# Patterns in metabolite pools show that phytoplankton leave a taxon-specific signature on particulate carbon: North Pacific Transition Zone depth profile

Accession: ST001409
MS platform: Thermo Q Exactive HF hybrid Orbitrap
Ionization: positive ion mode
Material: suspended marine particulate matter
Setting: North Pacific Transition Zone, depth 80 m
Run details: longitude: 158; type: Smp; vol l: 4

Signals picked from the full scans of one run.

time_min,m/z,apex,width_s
14.10,167.013,8.2e4,93
14.10,229.016,4.3e4,26
14.10,190.108,3.5e4,27
14.10,85.040,3.3e4,19
14.10,90.055,3.3e4,21
14.12,143.011,8.1e4,117
14.13,142.048,5.7e4,11
14.13,109.101,4.5e4,24
14.15,329.964,5.0e4,9
14.16,195.122,4.2e4,35
14.18,152.039,8.6e4,38
14.18,182.077,8.3e4,101
14.18,272.009,3.7e4,11
14.19,140.021,1.4e5,184
14.21,221.023,8.4e4,117
14.21,167.050,5.9e4,9
14.21,227.024,3.2e4,140
14.21,351.018,3.2e4,5
14.24,480.940,3.7e4,27
14.26,182.024,8.9e4,16
14.26,396.037,5.3e4,12
14.26,185.095,4.5e4,24
14.26,650.883,4.1e4,12
14.26,142.098,3.7e4,22
14.26,289.000,3.6e4,23
14.26,137.056,3.3e4,40
14.26,126.075,3.3e4,38
14.26,222.149,3.2e4,11
14.27,226.034,3.3e4,32
14.27,134.118,3.3e4,14
14.27,144.102,3.1e4,17
14.29,193.066,3.4e4,5
14.30,503.912,5.5e4,50
14.30,353.981,4.9e4,41
14.30,271.974,4.5e4,46
14.30,168.077,4.2e4,24
14.30,545.940,3.2e4,20
14.32,86.097,4.6e4,10
14.32,256.264,3.2e4,17
14.33,142.054,2.1e5,188
14.33,155.982,1.5e5,166
14.33,647.884,6.2e4,116
14.33,312.016,4.6e4,18
14.33,322.847,3.9e4,20
14.35,199.006,1.2e5,145
14.35,648.885,6.1e4,10
14.35,238.988,4.4e4,53
14.35,72.045,4.2e4,15
14.35,74.531,3.5e4,11
14.36,124.038,2.3e5,187
14.38,240.998,7.6e4,95
14.38,219.899,6.5e4,14
14.38,415.981,5.4e4,50
14.38,194.887,4.6e4,68
14.38,223.987,4.3e4,12
14.38,153.102,3.3e4,8
14.39,140.056,3.2e4,14
14.41,266.223,4.8e4,27
14.41,167.050,4.5e4,10
14.41,115.095,3.8e4,52
14.41,628.909,3.4e4,7
14.42,711.881,3.1e4,14
14.44,167.046,2.1e5,88
14.44,126.035,5.1e4,146
14.45,112.076,4.6e4,53
14.45,192.889,4.3e4,21
14.48,286.001,2.5e5,5
14.48,327.993,2.1e5,5
14.48,224.979,1.6e5,4
14.48,354.940,9.9e4,136
14.48,223.023,9.7e4,4
14.48,356.938,5.3e4,14
14.50,369.051,4.4e4,6
14.51,424.895,8.2e4,47
14.51,353.055,7.4e4,41
14.51,261.997,6.6e4,58
14.51,192.138,4.0e4,7
14.51,327.027,3.7e4,6
14.51,195.088,3.4e4,40
14.53,296.972,2.5e5,42
14.53,815.851,1.9e5,40
14.53,115.060,1.2e5,6
14.53,512.878,6.3e4,33
14.53,206.991,3.9e4,4
14.54,130.159,2.4e5,12
14.54,813.905,2.2e5,24
14.54,134.025,2.0e5,31
14.54,628.886,1.5e5,32
14.54,95.546,1.2e5,26
14.54,483.899,1.2e5,23
14.54,568.836,1.1e5,18
14.54,678.886,1.1e5,11
14.54,82.538,1.0e5,36
14.54,367.971,9.6e4,26
14.54,462.979,9.5e4,21
14.54,347.984,7.4e4,23
14.54,704.852,7.0e4,37
14.54,409.932,6.4e4,19
14.54,644.458,6.2e4,17
14.54,657.830,6.2e4,44
14.54,701.905,5.8e4,17
14.54,717.883,5.3e4,23
14.54,665.839,5.3e4,26
14.54,252.013,4.7e4,6
14.54,130.123,4.1e4,57
14.56,178.123,2.5e5,15
14.56,134.027,2.2e5,29
14.56,611.860,2.1e5,36
14.56,874.446,1.7e5,9
14.56,816.949,1.5e5,11
14.56,701.857,1.4e5,34
14.56,767.491,1.1e5,12
14.56,563.893,1.0e5,17
14.56,551.873,9.7e4,25
14.56,760.451,9.2e4,13
14.56,685.827,9.2e4,31
14.56,368.905,9.1e4,39
14.56,262.034,8.8e4,58
14.56,456.884,7.7e4,41
14.56,625.840,7.5e4,28
14.56,232.999,7.5e4,13
14.56,652.497,7.4e4,6
14.56,874.944,5.6e4,4
14.56,832.876,5.0e4,15
14.56,627.837,4.6e4,8
14.56,163.968,4.4e4,23
14.57,145.979,1.1e5,490
14.57,826.985,1.1e5,16
14.57,798.823,9.8e4,36
14.57,713.888,9.1e4,24
14.57,597.959,8.7e4,39
14.57,765.994,8.5e4,13
14.57,231.994,7.5e4,16
14.57,227.494,7.0e4,13
14.57,709.496,6.1e4,10
14.57,719.880,4.0e4,12
14.57,557.865,3.8e4,7
14.57,301.028,3.6e4,5
14.59,881.487,2.3e5,9
14.59,711.991,2.2e5,14
14.59,577.973,1.9e5,18
14.59,690.971,1.8e5,9
14.59,596.995,1.7e5,21
14.59,683.830,1.7e5,31
14.59,587.859,1.3e5,20
14.59,450.896,1.2e5,26
14.59,826.885,1.1e5,17
14.59,598.892,1.1e5,29
14.59,759.452,1.1e5,10
14.59,535.506,1.1e5,8
14.59,880.986,1.1e5,7
14.59,823.491,9.4e4,13
14.59,702.954,8.4e4,20
14.59,536.505,7.6e4,13
14.59,235.938,7.3e4,39
14.59,655.831,7.2e4,43
14.59,875.945,6.5e4,6
14.59,712.952,6.2e4,27
14.59,509.952,4.1e4,8
14.59,471.916,4.1e4,15
14.59,111.067,3.7e4,9
14.60,585.861,2.3e5,38
14.60,295.976,1.7e5,30
14.60,115.059,1.5e5,17
14.60,817.948,1.4e5,9
14.60,537.892,1.3e5,32
14.60,701.955,9.8e4,8
14.60,724.856,9.3e4,22
14.60,374.932,8.9e4,38
14.60,604.886,6.8e4,27
14.60,294.938,6.6e4,39
14.60,708.497,6.2e4,8
14.60,179.981,6.1e4,52
14.60,651.001,5.3e4,10
14.60,613.856,4.7e4,9
14.60,162.971,4.6e4,8
14.60,74.033,4.5e4,36
14.60,266.223,4.1e4,31
14.60,84.045,3.8e4,5
14.61,370.939,1.8e5,35
14.61,252.964,1.8e5,39
14.61,651.499,1.5e5,15
14.61,95.047,1.2e5,18
14.61,295.988,1.0e5,37
14.61,354.924,8.4e4,21
14.61,645.457,7.5e4,10
14.61,800.821,7.1e4,25
14.61,335.964,6.2e4,25
14.61,179.010,6.0e4,31
14.61,163.133,5.7e4,66
14.61,134.032,5.7e4,25
14.61,799.824,5.4e4,6
14.61,205.993,5.3e4,8
14.61,487.895,5.0e4,11
14.61,438.912,4.2e4,7
14.61,692.967,4.1e4,16
14.63,626.889,2.3e5,37
14.63,482.002,8.9e4,10
14.63,510.846,8.2e4,39
14.63,703.854,6.7e4,41
14.63,746.825,4.0e4,8
14.63,699.809,3.3e4,6
14.64,122.547,2.0e5,48
14.64,111.039,1.0e5,18
14.64,602.889,1.0e5,37
14.64,458.883,6.4e4,52
14.64,581.865,6.4e4,23
14.64,177.054,6.1e4,60
14.64,122.060,3.3e4,9
14.66,280.958,1.0e5,45
14.66,817.450,6.7e4,17
14.66,600.889,4.3e4,15
14.66,552.922,4.1e4,9
14.67,116.001,1.9e5,29
14.67,104.049,3.2e4,4
14.69,135.101,3.9e4,9
14.70,103.956,2.5e5,239
14.70,817.848,1.5e5,34
14.70,707.797,4.0e4,8
14.70,816.900,3.7e4,5
14.72,463.925,1.9e5,47
14.72,94.544,1.2e5,41
14.72,236.985,8.6e4,53
14.72,684.831,6.6e4,23
14.72,279.019,4.6e4,17
14.72,148.087,4.0e4,6
14.72,223.011,4.0e4,20
14.72,200.042,3.2e4,5
14.73,498.862,1.3e5,41
14.73,436.879,4.8e4,43
14.73,60.081,4.8e4,36
14.73,310.952,4.0e4,5
14.75,115.060,1.4e5,4
14.75,116.118,1.3e5,40
14.75,369.943,9.8e4,30
14.75,570.833,7.1e4,39
14.75,680.884,6.3e4,25
14.75,158.154,5.6e4,40
14.75,815.898,4.1e4,19
14.75,187.127,3.5e4,7
14.76,321.984,1.2e5,39
14.76,264.013,1.2e5,49
14.76,379.875,6.6e4,50
14.76,206.991,6.4e4,49
14.76,169.046,4.2e4,5
14.76,151.098,4.2e4,24
14.76,328.995,4.0e4,8
14.76,398.911,3.5e4,7
14.76,95.086,3.2e4,11
14.79,130.098,3.9e4,8
14.79,585.913,3.7e4,13
14.81,279.961,9.1e4,48
14.81,168.077,4.6e4,12
14.81,154.097,3.2e4,4
14.82,320.988,1.2e5,41
14.82,515.890,6.5e4,31
14.82,705.799,5.2e4,44
14.82,115.095,4.1e4,12
14.82,143.055,3.7e4,6
14.84,512.897,1.8e5,43
14.84,444.867,1.1e5,68
14.84,247.019,8.7e4,12
14.84,369.050,7.9e4,18
14.84,586.863,7.8e4,42
14.84,437.928,7.5e4,39
14.84,487.895,5.5e4,33
14.84,163.098,5.3e4,71
14.84,819.844,4.9e4,9
14.84,126.077,4.8e4,36
14.84,322.847,4.8e4,17
14.84,122.060,3.4e4,7
14.85,252.977,1.8e5,46
14.85,406.984,9.1e4,11
14.85,816.851,6.7e4,37
14.85,167.061,5.0e4,11
14.85,310.952,4.6e4,9
14.85,600.890,3.7e4,5
14.85,198.011,3.4e4,8
14.87,84.045,4.9e4,22
14.87,192.888,4.3e4,25
14.87,85.051,3.9e4,15
14.88,137.983,1.9e5,50
14.88,256.263,6.1e4,12
14.88,396.901,5.3e4,30
14.88,817.947,5.1e4,4
14.88,158.027,5.0e4,17
14.88,279.019,5.0e4,43
14.88,398.911,4.2e4,10
14.88,825.987,4.2e4,7
14.88,104.107,4.0e4,12
14.90,251.985,5.9e4,75
14.90,112.076,4.6e4,14
14.90,613.856,3.8e4,9
14.90,115.123,3.7e4,14
14.91,115.059,1.5e5,8
14.91,612.860,5.1e4,39
14.91,832.876,3.6e4,6
14.93,220.024,1.5e5,55
14.93,149.082,5.4e4,39
14.93,145.989,3.6e4,11
14.94,147.984,2.6e5,570
14.94,470.883,1.4e5,48
14.94,241.003,7.4e4,48
14.94,336.997,4.0e4,17
14.96,213.094,6.8e4,6
14.96,84.057,6.3e4,37
14.96,137.071,4.9e4,11
14.96,127.050,4.5e4,16
14.96,266.006,3.6e4,6
14.97,442.869,1.3e5,60
14.97,151.087,4.0e4,15
14.97,109.102,4.0e4,20
14.99,207.124,5.1e4,88
14.99,217.107,4.4e4,16
14.99,162.971,4.4e4,34
14.99,717.883,4.4e4,9
14.99,313.143,3.9e4,7
15.00,115.060,9.6e4,27
15.00,186.160,8.6e4,33
15.00,205.994,4.7e4,38
15.00,199.180,4.5e4,57
15.00,874.445,4.4e4,10
15.00,120.091,3.6e4,7
15.02,477.905,1.1e5,49
15.02,356.938,5.9e4,35
15.02,138.103,3.8e4,124
15.02,105.043,3.6e4,19
15.02,135.102,3.6e4,5
15.03,364.962,1.1e5,40
15.03,405.988,7.3e4,54
15.03,263.054,5.6e4,57
15.03,152.039,3.3e4,4
15.05,356.279,4.5e4,61
15.05,122.060,4.0e4,62
15.05,167.081,3.9e4,21
15.05,167.107,3.4e4,7
15.06,115.059,1.2e5,16
15.06,261.005,7.9e4,58
15.06,194.887,5.5e4,6
15.06,270.279,4.8e4,33
15.06,187.999,3.7e4,31
15.08,251.991,1.8e5,69
15.08,322.934,7.8e4,45
15.08,399.911,4.4e4,24
15.09,383.968,4.6e4,22
15.09,154.097,4.3e4,8
15.09,150.103,4.1e4,20
15.09,557.864,3.8e4,8
15.13,354.924,4.5e4,8
15.13,222.003,3.9e4,15
15.14,223.977,1.8e5,69
15.14,381.971,1.0e5,54
15.14,379.938,6.1e4,42
15.14,312.910,6.1e4,67
15.14,195.088,4.1e4,63
15.14,179.010,4.0e4,11
15.16,404.987,2.2e5,59
15.16,247.025,1.8e5,59
15.16,365.957,1.4e5,45
15.16,397.913,6.2e4,24
15.16,147.977,6.2e4,54
15.16,373.058,5.1e4,56
15.16,170.117,4.0e4,16
15.16,342.941,3.4e4,4
15.17,387.932,7.5e4,36
15.17,400.912,6.8e4,40
15.17,313.176,5.9e4,59
15.17,257.150,5.1e4,131
15.17,266.006,4.9e4,29
15.17,464.926,4.7e4,13
15.17,365.207,4.3e4,115
15.17,388.928,4.3e4,20
15.17,339.921,3.8e4,11
15.19,396.914,1.3e5,49
15.19,340.944,8.5e4,41
15.19,396.901,4.6e4,15
15.19,223.012,4.4e4,14
15.19,263.994,3.8e4,5
15.19,210.087,3.6e4,75
15.20,156.077,5.4e4,80
15.20,84.045,4.1e4,237
15.20,119.083,3.5e4,4
15.22,322.946,1.1e5,46
15.22,283.282,6.9e4,54
15.22,127.050,4.8e4,70
15.22,281.920,4.4e4,14
15.23,151.098,4.5e4,33
15.23,128.071,3.6e4,101
15.25,223.023,8.3e4,26
15.25,521.897,4.7e4,45
15.25,278.968,4.2e4,5
15.25,168.077,4.1e4,8
15.25,226.976,3.6e4,53
15.26,327.027,5.0e4,21
15.26,74.531,4.1e4,16
15.26,256.263,3.7e4,28
15.26,274.274,3.5e4,12
15.28,278.212,3.2e4,5
15.29,322.847,4.8e4,65
15.29,353.207,3.6e4,17
